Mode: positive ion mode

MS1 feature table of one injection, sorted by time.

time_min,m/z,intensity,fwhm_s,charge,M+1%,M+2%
4.84,334.990,2.5e1,3,-,-,-
4.85,158.002,1.6e1,3,-,-,-
4.85,817.215,1.4e1,4,-,-,-
4.85,1571.447,3.8e1,2,-,-,-
4.85,797.126,2.2e1,4,-,-,-
4.85,830.122,8.1e0,5,-,-,-
4.86,782.666,3.6e1,3,-,-,-
4.86,1565.346,3.5e1,3,-,-,-
4.86,1511.413,3.4e1,2,-,-,-
4.86,771.863,3.2e1,4,-,-,-
4.86,812.682,2.4e1,4,-,-,-
4.86,1625.355,1.9e1,3,-,-,-
4.86,211.138,1.9e1,4,-,-,-
4.87,785.184,3.5e1,4,-,-,-
4.87,809.159,2.8e1,4,-,-,-
4.87,798.674,1.6e1,4,-,-,-
4.88,793.200,4.3e1,4,-,-,-
4.88,649.099,3.1e1,4,-,-,-
4.88,824.630,2.2e1,3,-,-,-
4.89,413.072,4.4e1,4,-,-,-
4.89,829.121,7.1e0,3,-,-,-
4.90,625.187,4.3e1,4,-,-,-
4.93,110.021,1.5e1,7,-,-,-
4.93,852.270,1.1e1,4,-,-,-
4.94,130.969,2.6e1,8,-,-,-
4.94,175.148,2.2e1,3,-,-,-
4.95,158.008,2.0e1,11,-,-,-
4.95,273.177,1.6e1,4,-,-,-
4.95,142.963,9.1e0,5,-,-,-
4.95,597.170,8.2e0,3,-,-,-
4.96,355.122,4.9e1,3,-,-,-
4.96,567.181,3.7e1,4,-,-,-
4.96,604.320,9.1e0,4,-,-,-
4.97,102.093,2.4e1,20,-,-,-
4.97,625.179,1.7e1,4,-,-,-
4.98,741.203,4.6e1,2,-,-,-
4.98,114.974,2.1e1,5,-,-,-
4.99,186.962,2.7e1,11,-,-,-
5.00,128.955,4.2e1,7,-,-,-
5.00,111.986,1.5e1,3,-,-,-
5.01,438.119,3.3e1,4,-,-,-
5.01,189.097,2.4e1,3,-,-,-
5.03,112.022,1.2e1,5,-,-,-
5.04,130.966,3.1e1,8,-,-,-
5.04,638.203,1.9e1,3,-,-,-
5.04,565.158,1.6e1,3,-,-,-
5.04,143.965,1.1e1,10,-,-,-
5.04,677.144,1.0e1,4,-,-,-
5.07,155.001,3.3e1,15,-,-,-
5.07,110.020,2.0e1,12,-,-,-
5.07,102.018,6.8e0,4,-,-,-
5.08,348.091,1.9e1,3,-,-,-
5.11,307.105,4.1e1,3,-,-,-
5.11,163.062,2.0e1,4,-,-,-
5.11,145.055,1.3e1,3,-,-,-
5.12,795.133,1.9e1,3,-,-,-
5.12,182.984,1.5e1,5,-,-,-
5.13,596.186,2.9e1,4,-,-,-
5.13,552.267,2.1e1,4,-,-,-
5.13,788.220,2.0e1,5,-,-,-
5.13,111.986,1.6e1,6,-,-,-
5.14,133.107,1.6e1,3,-,-,-
5.15,191.144,2.5e1,4,-,-,-
5.16,186.957,2.7e1,3,-,-,-
5.16,185.988,1.4e1,5,-,-,-
5.17,655.198,1.9e1,6,-,-,-
5.18,799.189,4.8e1,2,-,-,-
5.18,158.005,1.5e1,6,-,-,-
5.19,323.128,1.3e1,4,-,-,-
5.20,341.136,2.3e1,5,-,-,-
5.20,100.509,1.2e1,8,-,-,-
5.22,1080.901,8.8e0,4,-,-,-
5.23,786.689,9.1e0,4,-,-,-
5.23,105.037,3.7e1,2,-,-,-
5.23,550.245,2.7e1,5,1,37,-
5.23,114.075,7.1e0,11,-,-,-
5.26,892.182,2.8e1,4,-,-,-
5.28,830.180,4.4e1,3,-,-,-
5.28,831.205,1.5e1,6,-,-,-
5.29,592.064,4.3e1,4,-,-,-
5.29,757.199,3.7e1,3,-,-,-
5.29,590.091,3.1e1,3,-,-,-
5.29,771.228,2.9e1,4,-,-,-
5.29,401.166,2.8e1,6,-,-,-
5.30,509.137,1.8e1,4,-,-,-
5.31,115.964,1.0e1,3,-,-,-
5.31,862.177,8.3e0,3,-,-,-
5.32,102.030,7.1e0,3,-,-,-
5.33,508.121,2.7e1,4,-,-,-
5.33,469.050,1.8e1,6,-,-,-
5.33,949.135,8.1e0,2,-,-,-
5.34,313.098,1.4e1,4,-,-,-
5.34,115.969,1.4e1,3,-,-,-
5.34,100.509,8.1e0,4,-,-,-
5.37,112.019,2.1e1,6,-,-,-
5.37,890.249,1.0e1,5,-,-,-
5.38,130.970,3.9e1,29,-,-,-
5.38,158.007,2.1e1,13,-,-,-
5.39,155.002,3.5e1,5,-,-,-
5.39,107.071,9.1e0,4,-,-,-
